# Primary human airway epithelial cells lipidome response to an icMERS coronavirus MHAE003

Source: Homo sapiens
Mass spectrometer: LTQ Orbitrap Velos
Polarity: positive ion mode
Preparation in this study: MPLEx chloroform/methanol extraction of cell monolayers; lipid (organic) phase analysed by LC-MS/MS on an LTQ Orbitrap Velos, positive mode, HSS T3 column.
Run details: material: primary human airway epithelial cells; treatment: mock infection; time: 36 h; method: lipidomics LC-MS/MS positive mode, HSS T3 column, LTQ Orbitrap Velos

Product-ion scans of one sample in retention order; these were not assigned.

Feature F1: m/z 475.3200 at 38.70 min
Ion m/z = 107.056,123.050,123.976,140.145,156.006,159.085,172.166,191.187,193.242,245.086,249.058,268.307,303.096,305.126,306.131,307.136,361.188,362.195,363.198,418.262,419.262,457.406,470.347
relative abundance = 35,35,33,53,30,35,36,34,35,36,42,32,38,44,93,64,132,639,999,81,387,40,35

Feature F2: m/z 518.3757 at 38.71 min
Ion m/z = 182.154,199.180,361.192,362.196,417.255,418.258,473.317,474.321
relative abundance = 52,33,254,528,256,999,42,575

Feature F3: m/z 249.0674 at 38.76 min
Ion m/z = 109.136,118.095,121.046,127.157,132.174,136.090,145.923,151.146,152.048,155.165,179.210,189.035,190.116,191.219,193.209,205.256,207.142,213.072,219.791,221.009,231.181,232.200
relative abundance = 32,419,101,72,999,49,41,38,57,30,84,66,57,49,55,36,94,32,50,53,386,66

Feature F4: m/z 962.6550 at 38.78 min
Ion m/z = 283.267,490.491,520.216,565.992,625.421,630.447,643.468,697.638,699.602,735.641,767.524,780.481,793.091,842.597,844.629,849.625,850.969,873.760,875.589,877.733,882.764,912.716,914.791,918.643,930.822,931.800,944.853,945.833
relative abundance = 174,264,163,159,157,199,172,158,999,196,150,179,229,159,243,351,189,326,252,428,189,149,193,227,345,156,610,562

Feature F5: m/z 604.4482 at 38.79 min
Ion m/z = 132.116,380.391,462.717,473.379,474.470,491.533,492.582,511.852,519.372,541.517,544.472,546.581,547.753,548.578,559.569,568.719,569.472,576.696,586.497,587.479
relative abundance = 999,63,30,120,36,168,206,39,50,120,41,55,80,112,64,41,37,39,489,196

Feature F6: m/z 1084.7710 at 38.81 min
Ion m/z = 227.137,255.190,387.332,1067.730
relative abundance = 390,999,30,207

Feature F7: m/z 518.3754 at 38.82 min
Ion m/z = 361.192,417.255,473.317
relative abundance = 641,999,542

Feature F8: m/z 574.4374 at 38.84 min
Ion m/z = 227.158,255.318,418.401,419.418,455.540,462.480,473.360,474.408,475.417,476.442,499.536,500.471,511.586,513.893,515.551,516.444,517.555,518.562,519.184,528.562,529.616,537.707,539.577,542.565,546.536,555.574,556.629,557.418
relative abundance = 44,134,57,50,36,58,975,999,999,40,41,71,64,38,50,180,501,208,88,73,159,42,44,45,44,306,374,71

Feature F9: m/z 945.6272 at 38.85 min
Ion m/z = 361.214,417.280,473.346
relative abundance = 265,299,999

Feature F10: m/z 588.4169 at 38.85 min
Ion m/z = 450.358,472.559,473.452,474.267,475.556,486.513,489.537,500.499,503.480,504.410,514.514,515.535,525.490,527.524,528.533,529.779,530.596,531.634,532.748,543.587,546.688,551.834,552.652,554.474,556.520,570.047,570.688,571.586
relative abundance = 81,101,999,133,199,134,74,72,151,69,81,108,111,107,501,198,846,147,325,196,70,97,108,77,78,597,727,385

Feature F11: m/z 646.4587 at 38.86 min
Ion m/z = 156.098,174.104,534.678,541.536,548.639,588.506,590.600,628.506,629.473,637.405
relative abundance = 482,999,49,78,83,46,46,836,93,31

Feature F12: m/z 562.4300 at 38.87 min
Ion m/z = 390.371,391.381,404.378,410.658,446.464,462.148,467.155,473.403,474.375,475.501,488.541,499.378,500.547,501.577,502.461,503.464,504.440,505.424,506.335,517.515,518.446,519.553,525.985,526.753,543.568,544.513,545.534,553.826
relative abundance = 139,41,52,50,44,44,91,391,427,664,53,93,44,127,105,79,144,164,103,208,62,108,44,101,493,999,111,63

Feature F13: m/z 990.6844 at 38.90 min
Ion m/z = 566.637,571.339,609.574,634.437,639.091,679.395,686.984,702.877,752.622,819.819,826.466,830.641,844.696,845.387,849.072,856.794,878.973,881.655,903.967,905.469,909.588,932.700,945.165,955.390,971.664,972.793,973.582,974.487
relative abundance = 397,274,444,531,282,284,414,245,280,239,284,225,334,274,274,241,525,298,305,991,564,271,272,403,257,999,483,393

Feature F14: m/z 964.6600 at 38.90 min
Ion m/z = 287.079,436.426,492.582,624.229,625.479,652.602,692.885,698.650,700.035,701.714,705.784,782.312,787.033,794.477,811.342,852.843,853.582,880.753,892.197,893.007,902.807,904.513,906.785,908.775,929.964,946.918,947.842,948.615
relative abundance = 143,162,137,108,182,129,177,96,90,887,144,106,237,432,171,282,115,319,91,103,96,171,112,168,211,999,502,94

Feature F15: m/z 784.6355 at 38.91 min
Ion m/z = 184.083,417.307,473.405,725.583,766.702,767.594
relative abundance = 96,134,999,137,51,48

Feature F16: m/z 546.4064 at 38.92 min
Ion m/z = 473.322,474.343,488.838,489.738,490.527,527.621,528.608,529.389
relative abundance = 999,241,46,317,171,98,199,244

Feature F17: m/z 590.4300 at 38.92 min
Ion m/z = 91.864,116.107,117.110,118.123,207.888,229.197,259.954,311.258,361.178,396.294,417.242,417.382,418.247,428.285,488.203,575.480
relative abundance = 33,479,169,999,33,38,46,149,57,52,45,52,45,45,43,50

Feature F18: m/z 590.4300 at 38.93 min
Ion m/z = 280.133,311.305,421.367,447.368,473.393,474.480,475.387,477.512,478.450,503.462,505.376,506.299,515.481,530.542,532.598,533.754,534.477,543.525,545.516,554.416,555.495,558.522,562.736,571.874,572.562,573.548,574.652,575.717
relative abundance = 573,233,51,58,130,160,61,57,175,49,96,76,53,127,114,88,98,70,248,122,90,52,57,44,999,888,135,165

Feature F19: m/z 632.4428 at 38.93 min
Ion m/z = 91.965,103.956,104.107,142.122,147.865,160.072,160.133,163.969,167.078,184.073,207.997,245.795,260.288,296.123,296.139,319.063,339.770,361.177,362.185,425.398,527.342,542.405,545.356,602.893
relative abundance = 75,64,233,999,71,112,376,64,77,357,133,63,70,57,57,68,77,150,84,163,128,65,583,66

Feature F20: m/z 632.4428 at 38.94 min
Ion m/z = 142.114,160.122,473.414,476.533,519.503,520.476,527.517,545.487,587.629,597.612,613.658,614.573,615.493
relative abundance = 286,628,50,44,221,164,93,97,49,33,80,999,40

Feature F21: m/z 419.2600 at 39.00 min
Ion m/z = 306.133,307.136,362.196,363.199,419.262
relative abundance = 65,78,313,999,205

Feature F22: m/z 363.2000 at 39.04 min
Ion m/z = 249.067,250.071,251.073,305.130,306.133,307.136,363.199
relative abundance = 54,100,31,157,774,294,999

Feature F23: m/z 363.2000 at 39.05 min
Ion m/z = 305.142,306.128,307.132,345.306
relative abundance = 227,999,406,45

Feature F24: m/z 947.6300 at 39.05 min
Ion m/z = 173.128,248.728,256.097,286.990,361.194,362.197,363.200,417.254,418.258,419.261,473.320,474.320,475.325,486.791,566.403,625.730,683.504,877.433
relative abundance = 74,62,57,441,904,947,335,713,999,432,198,291,122,65,53,59,84,66

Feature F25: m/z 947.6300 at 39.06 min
Ion m/z = 361.239,362.243,363.214,417.298,418.337,419.291,473.380,474.411,475.413,683.713,862.653
relative abundance = 252,266,75,185,330,121,606,999,555,67,35

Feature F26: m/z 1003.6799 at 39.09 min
Ion m/z = 363.289,503.217,556.581,598.447,607.411,691.509,755.748,789.368,795.807,798.139,815.775,818.787,821.975,830.866,860.929,869.906,882.513,913.024,916.611,918.588,924.430,931.857,943.941,944.863,967.694,971.919,985.534,986.527
relative abundance = 286,239,282,434,387,433,234,330,426,269,298,239,264,250,252,476,355,455,222,439,220,599,267,254,351,338,999,460

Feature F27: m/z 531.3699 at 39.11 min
Ion m/z = 149.134,257.234,261.186,265.290,317.120,349.344,404.435,421.425,423.718,427.360,431.498,440.512,444.708,447.497,454.310,457.469,471.435,473.539,474.491,475.461,485.541,487.191,489.364,495.439,513.449
relative abundance = 37,31,65,69,42,58,73,239,55,151,45,90,87,201,155,81,177,272,553,999,143,100,259,200,589

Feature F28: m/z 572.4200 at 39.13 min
Ion m/z = 100.112,361.192,417.255,473.317
relative abundance = 999,51,159,160

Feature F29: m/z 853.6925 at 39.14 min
Ion m/z = 100.974,121.101,161.157,161.952,173.112,208.783,239.122,283.019,286.990,287.994,288.992,300.034,306.011,309.326,314.013,349.357,356.391,361.179,377.181,381.382,454.858,475.345,551.801,596.529,617.510,765.430,781.055,798.792
relative abundance = 40,47,41,55,53,46,42,349,582,209,94,43,42,999,40,580,46,89,47,161,55,44,41,45,48,41,58,59

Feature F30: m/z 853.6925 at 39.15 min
Ion m/z = 309.326,349.393,381.423,593.605
relative abundance = 149,223,999,39

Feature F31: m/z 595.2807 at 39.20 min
Ion m/z = 239.235,322.039,539.430,576.637,578.178
relative abundance = 276,258,58,115,999

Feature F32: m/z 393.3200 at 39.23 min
Ion m/z = 109.101,123.117,215.179,253.195,309.257,365.320
relative abundance = 35,30,35,194,999,106

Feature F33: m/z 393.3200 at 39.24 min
Ion m/z = 253.204,281.184,309.261,337.304,365.349,375.381,376.306
relative abundance = 30,36,999,55,776,133,122

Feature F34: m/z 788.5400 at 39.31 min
Ion m/z = 183.997,435.212,461.242,603.618,676.632,752.717,754.670,770.619,771.535
relative abundance = 170,128,141,579,31,41,171,999,54

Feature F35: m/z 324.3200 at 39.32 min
Ion m/z = 85.105,95.101,97.132,109.112,111.119,127.118,137.127,139.142,142.039,152.174,153.145,154.066,167.193,168.187,180.225,181.236,184.148,193.169,198.199,208.110,226.287,240.285,254.306,264.251,265.178,279.145,282.316,306.265
relative abundance = 239,245,698,238,667,88,145,246,108,144,155,94,101,85,174,149,199,85,254,93,330,250,341,748,86,442,503,999

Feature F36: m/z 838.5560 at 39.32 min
Ion m/z = 120.966,146.982,184.073,207.998,525.397,553.386,598.347,637.480,655.490,677.378,736.452,779.482
relative abundance = 32,240,90,145,40,791,37,209,999,751,251,187

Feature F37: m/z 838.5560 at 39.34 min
Ion m/z = 637.594,653.674,655.536,708.590,736.531,761.537,762.612,779.594,820.648,821.629
relative abundance = 50,123,199,37,999,210,31,977,304,218

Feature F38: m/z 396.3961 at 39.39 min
Ion m/z = 282.281,284.301,285.267,298.333,310.355,323.313,336.354,337.299,338.368,340.354,350.351,354.397,360.415,366.394,368.377,378.364,379.276,396.396
relative abundance = 180,371,31,33,35,32,30,68,48,65,89,54,70,48,181,999,135,170

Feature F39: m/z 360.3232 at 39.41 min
Ion m/z = 149.038,150.124,151.025,157.092,191.212,192.144,232.979,234.284,239.264,247.212,248.312,262.281,274.263,275.286,276.298,279.243,285.303,297.209,300.141,301.321,305.236,314.276,315.260,325.234,332.259,340.352,342.380,343.343
relative abundance = 150,94,100,87,220,312,162,130,69,85,226,138,78,123,82,172,162,94,152,81,181,66,97,80,682,148,999,554

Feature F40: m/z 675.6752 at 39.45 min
Ion m/z = 93.029,106.910,106.912,121.142,138.127,166.140,184.073,185.077,186.100,196.183,303.303,338.343,390.271,555.151,562.419,563.422
relative abundance = 44,44,41,45,98,39,999,159,53,39,50,137,44,50,58,106

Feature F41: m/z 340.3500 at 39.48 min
Ion m/z = 227.233,255.294,269.317,304.361,305.348,322.384,323.354
relative abundance = 42,45,43,513,307,999,606

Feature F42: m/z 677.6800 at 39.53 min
Ion m/z = 338.393,339.406,340.353,341.117,553.518,603.586,617.624,619.607,621.433,659.537
relative abundance = 486,999,508,35,83,39,31,38,40,227

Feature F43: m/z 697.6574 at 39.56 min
Ion m/z = 184.007,360.290,457.366,514.715,535.489,553.387,564.734,565.701,573.616,577.691,578.475,595.509,599.607,600.707,603.765,612.709,621.702,623.782,634.895,637.646,638.587,639.523,640.920,641.718,662.765,665.663,679.624,680.566
relative abundance = 72,106,66,60,71,72,62,58,96,161,74,75,999,106,57,81,82,79,64,444,507,259,152,64,78,79,638,309

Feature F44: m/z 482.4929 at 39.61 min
Ion m/z = 169.097,384.402,419.483,422.415,424.445,426.407,434.507,435.508,437.491,446.449,447.509,453.685,463.536,464.520,465.481
relative abundance = 103,33,37,41,112,35,234,150,999,67,46,31,83,462,315

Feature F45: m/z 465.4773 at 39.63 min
Ion m/z = 140.092,391.403,405.421,407.441,409.306,409.956,418.487,419.449,420.331,429.467,446.486,447.446,448.394
relative abundance = 999,167,55,33,573,34,43,92,308,63,66,823,140

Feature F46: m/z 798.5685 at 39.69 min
Ion m/z = 184.038,284.315,390.380,460.769,461.390,516.527,615.739,657.591,686.670,711.624,739.619,740.612,755.491,764.670,780.641,781.714
relative abundance = 999,54,50,30,142,38,64,95,53,30,209,43,36,45,537,37

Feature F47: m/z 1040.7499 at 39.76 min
Ion m/z = 227.148,227.817,255.224,387.283,1023.824
relative abundance = 536,31,999,34,173

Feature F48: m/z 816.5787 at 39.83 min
Ion m/z = 184.111,631.674,662.613,675.602,702.662,780.828,782.699,798.691,799.637
relative abundance = 112,250,101,59,37,133,416,999,75

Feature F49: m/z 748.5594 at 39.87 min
Ion m/z = 184.098,227.151,730.811,731.620
relative abundance = 35,999,119,456

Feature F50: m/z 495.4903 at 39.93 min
Ion m/z = 208.193,439.367,448.661,453.491,459.525,477.473,478.560
relative abundance = 64,257,62,31,47,645,999

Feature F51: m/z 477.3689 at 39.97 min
Ion m/z = 209.220,309.305,375.462,401.485,417.510,419.493,420.397,421.343,433.521,458.562,459.483,460.385
relative abundance = 61,42,40,68,58,82,40,395,33,132,999,178
